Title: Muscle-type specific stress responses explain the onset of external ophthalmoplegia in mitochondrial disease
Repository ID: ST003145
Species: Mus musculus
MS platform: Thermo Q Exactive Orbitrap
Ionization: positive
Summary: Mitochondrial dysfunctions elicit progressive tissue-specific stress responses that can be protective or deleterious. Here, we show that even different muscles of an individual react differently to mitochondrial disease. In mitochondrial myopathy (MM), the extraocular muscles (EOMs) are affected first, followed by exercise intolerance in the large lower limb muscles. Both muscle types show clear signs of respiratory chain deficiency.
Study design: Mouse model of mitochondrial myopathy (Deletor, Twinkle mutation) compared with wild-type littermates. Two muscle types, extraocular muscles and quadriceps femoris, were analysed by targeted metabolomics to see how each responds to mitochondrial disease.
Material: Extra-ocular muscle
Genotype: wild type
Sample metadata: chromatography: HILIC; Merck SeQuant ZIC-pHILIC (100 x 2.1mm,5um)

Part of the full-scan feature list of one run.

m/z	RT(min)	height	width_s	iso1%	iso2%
275.200	2.35	4.9e5	12	-	-
597.333	2.35	4.7e5	13	-	-
321.242	2.35	4.4e5	37	-	-
261.221	2.35	4.1e5	13	-	-
442.338	2.35	4.1e5	10	-	-
286.274	2.35	4.0e5	15	-	-
292.227	2.35	3.9e5	14	-	-
319.227	2.35	3.6e5	12	-	-
388.269	2.35	3.4e5	14	-	-
303.253	2.35	3.3e5	8	-	-
318.264	2.35	3.2e5	8	-	-
55.054	2.35	2.9e5	16	-	-
345.263	2.36	1.4e6	19	-	-
243.195	2.36	1.4e6	16	-	-
328.284	2.36	1.0e6	20	-	-
338.217	2.36	8.5e5	21	-	-
239.200	2.36	7.0e5	33	-	-
347.279	2.36	6.8e5	17	-	-
291.195	2.36	5.8e5	22	-	-
374.254	2.36	5.5e5	16	-	-
376.305	2.36	5.4e5	16	-	-
370.331	2.36	5.4e5	21	-	-
267.268	2.36	4.2e5	21	-	-
364.248	2.36	4.0e5	15	-	-
314.269	2.38	2.2e6	23	-	-
257.175	2.38	2.0e6	15	-	-
274.201	2.38	1.5e6	27	-	-
314.277	2.38	1.3e6	19	-	-
331.204	2.38	1.3e6	10	-	-
295.263	2.38	1.1e6	21	-	-
223.169	2.38	1.1e6	21	-	-
286.238	2.38	1.0e6	16	-	-
304.212	2.38	1.0e6	23	-	-
328.248	2.38	9.8e5	20	-	-
283.190	2.38	9.2e5	22	-	-
343.248	2.38	8.5e5	22	-	-
368.264	2.38	8.5e5	15	-	-
393.313	2.38	8.3e5	23	-	-
308.222	2.38	8.3e5	14	-	-
601.334	2.38	7.6e5	13	-	-
269.247	2.38	7.4e5	22	-	-
267.232	2.38	7.2e5	22	-	-
300.253	2.38	7.2e5	13	-	-
300.217	2.38	7.1e5	15	-	-
480.353	2.38	6.5e5	16	-	-
326.305	2.38	6.4e5	23	-	-
273.206	2.38	6.4e5	23	-	-
295.190	2.38	6.3e5	19	-	-
337.201	2.38	6.1e5	17	-	-
404.264	2.38	5.9e5	16	-	-
404.228	2.38	5.8e5	15	-	-
337.237	2.38	5.7e5	38	-	-
293.248	2.38	5.7e5	24	-	-
281.174	2.38	5.6e5	22	-	-
191.107	2.38	4.6e5	9	-	-
336.217	2.38	4.4e5	16	-	-
329.280	2.38	4.4e5	23	-	-
279.195	2.38	4.2e5	26	-	-
595.318	2.38	4.0e5	9	-	-
312.326	2.38	3.8e5	14	-	-
314.232	2.38	3.7e5	13	-	-
326.232	2.38	3.4e5	7	-	-
350.232	2.38	3.3e5	9	-	-
485.358	2.40	2.6e6	14	33	-
322.238	2.40	2.4e6	19	21	-
272.186	2.40	2.0e6	13	-	-
348.202	2.40	1.7e6	19	-	-
253.180	2.40	1.3e6	19	-	-
215.164	2.40	1.2e6	21	-	-
229.180	2.40	1.2e6	23	-	-
300.290	2.40	1.1e6	22	-	-
420.332	2.40	1.1e6	19	-	-
219.174	2.40	9.4e5	39	-	-
341.232	2.40	8.0e5	22	-	-
297.279	2.40	7.3e5	19	-	-
320.207	2.40	7.3e5	24	-	-
256.263	2.40	6.7e5	27	-	-
332.207	2.40	6.5e5	23	-	-
339.217	2.40	6.3e5	20	-	-
321.206	2.40	6.1e5	19	-	-
286.201	2.40	5.7e5	22	-	-
334.310	2.40	4.7e5	14	-	-
344.222	2.40	4.6e5	17	-	-
297.261	2.40	4.5e5	20	-	-
308.280	2.40	4.5e5	12	-	-
308.230	2.40	4.4e5	16	-	-
331.175	2.40	4.3e5	12	-	-
326.269	2.40	4.2e5	15	-	-
327.008	2.40	4.1e5	113	-	-
324.202	2.40	4.0e5	8	-	-
334.251	2.42	2.3e6	23	-	-
241.143	2.42	2.1e6	23	-	-
230.175	2.42	1.9e6	29	-	-
255.195	2.42	1.8e6	14	-	-
279.180	2.42	1.6e6	15	-	-
255.159	2.42	1.4e6	20	-	-
293.197	2.42	1.3e6	15	-	-
294.243	2.42	1.2e6	20	-	-
227.201	2.42	1.1e6	22	-	-
272.222	2.42	1.1e6	24	-	-
289.237	2.42	1.0e6	16	-	-
241.216	2.42	1.0e6	17	-	-
334.186	2.42	6.7e5	26	-	-
362.281	2.42	5.5e5	27	-	-
325.201	2.42	5.4e5	12	-	-
305.211	2.42	5.0e5	24	-	-
307.190	2.42	4.7e5	16	-	-
312.253	2.42	4.7e5	23	-	-
338.233	2.42	4.7e5	13	-	-
301.201	2.42	4.3e5	13	-	-
299.185	2.42	4.0e5	10	-	-
446.238	2.42	3.6e5	9	-	-
276.181	2.44	2.4e6	17	-	-
296.207	2.44	2.3e6	16	-	-
241.180	2.44	2.2e6	20	17	-
225.148	2.44	2.1e6	17	-	-
243.159	2.44	2.1e6	14	-	-
244.227	2.44	1.9e6	26	-	-
310.222	2.44	1.9e6	15	-	-
526.293	2.44	1.8e6	21	28	-
239.164	2.44	1.6e6	17	-	-
259.154	2.44	1.4e6	17	-	-
318.191	2.44	1.3e6	26	-	-
258.206	2.44	1.3e6	19	-	-
360.238	2.44	1.3e6	19	-	-
255.232	2.44	1.2e6	19	-	-
273.170	2.44	1.1e6	23	-	-
278.248	2.44	1.1e6	24	-	-
384.295	2.44	1.1e6	13	-	-
251.200	2.44	9.9e5	21	-	-
287.109	2.44	9.8e5	13	-	-
306.191	2.44	9.0e5	26	-	-
225.185	2.44	8.3e5	24	-	-
237.185	2.44	7.9e5	29	-	-
135.117	2.44	7.5e5	41	-	-
340.233	2.44	6.7e5	10	-	-
280.103	2.44	6.7e5	14	-	-
353.232	2.44	6.3e5	27	-	-
251.164	2.44	6.2e5	30	-	-
163.112	2.44	5.9e5	27	-	-
277.165	2.44	5.7e5	17	-	-
284.295	2.44	5.5e5	17	-	-
362.253	2.44	5.4e5	31	-	-
177.127	2.44	5.2e5	28	-	-
265.180	2.44	5.1e5	19	-	-
652.411	2.44	4.4e5	12	-	-
175.148	2.44	4.3e5	22	-	-
284.186	2.44	4.0e5	20	-	-
324.253	2.44	3.6e5	9	-	-
149.023	2.44	3.6e5	30	-	-
403.305	2.44	3.6e5	16	-	-
263.149	2.44	3.2e5	7	-	-
272.258	2.46	2.7e6	23	17	-
326.254	2.46	2.5e6	15	-	-
243.685	2.46	2.4e6	24	-	-
235.154	2.46	2.2e6	15	-	-
195.138	2.46	1.8e6	26	-	-
209.154	2.46	1.6e6	28	-	-
258.170	2.46	1.3e6	14	-	-
233.138	2.46	1.2e6	19	-	-
252.181	2.46	1.1e6	15	-	-
213.185	2.46	1.1e6	23	-	-
262.165	2.46	1.0e6	28	-	-
269.175	2.46	8.9e5	23	-	-
265.196	2.46	8.7e5	29	-	-
306.206	2.46	8.4e5	22	-	-
244.154	2.46	8.4e5	27	-	-
288.180	2.46	8.4e5	17	-	-
294.191	2.46	8.2e5	17	-	-
207.138	2.46	7.0e5	28	-	-
502.293	2.46	7.0e5	21	-	-
259.246	2.46	6.9e5	21	-	-
101.060	2.46	6.9e5	31	-	-
608.385	2.46	6.8e5	16	-	-
259.190	2.46	6.2e5	23	-	-
276.217	2.46	5.9e5	28	-	-
250.165	2.46	5.0e5	24	-	-
231.215	2.46	4.9e5	12	-	-
266.196	2.46	4.9e5	17	-	-
320.222	2.46	4.6e5	14	-	-
287.185	2.46	4.1e5	19	-	-
320.171	2.46	4.0e5	17	-	-
362.217	2.46	3.9e5	7	-	-
254.248	2.46	3.3e5	10	-	-
280.175	2.48	7.1e5	27	-	-
271.154	2.48	5.6e5	16	-	-
349.186	2.48	5.5e5	12	-	-
478.293	2.48	5.3e5	26	-	-
147.117	2.48	4.3e5	20	-	-
181.122	2.50	2.2e6	21	-	-
250.180	2.50	2.1e6	24	-	-
201.149	2.50	1.4e6	22	-	-
304.175	2.50	9.0e5	23	-	-
231.159	2.50	7.2e5	34	-	-
249.170	2.50	6.2e5	15	-	-
253.143	2.50	5.1e5	27	-	-
237.148	2.50	5.1e5	22	-	-
236.164	2.50	4.6e5	15	-	-
246.134	2.50	3.6e5	12	-	-
230.211	2.52	2.8e6	22	-	-
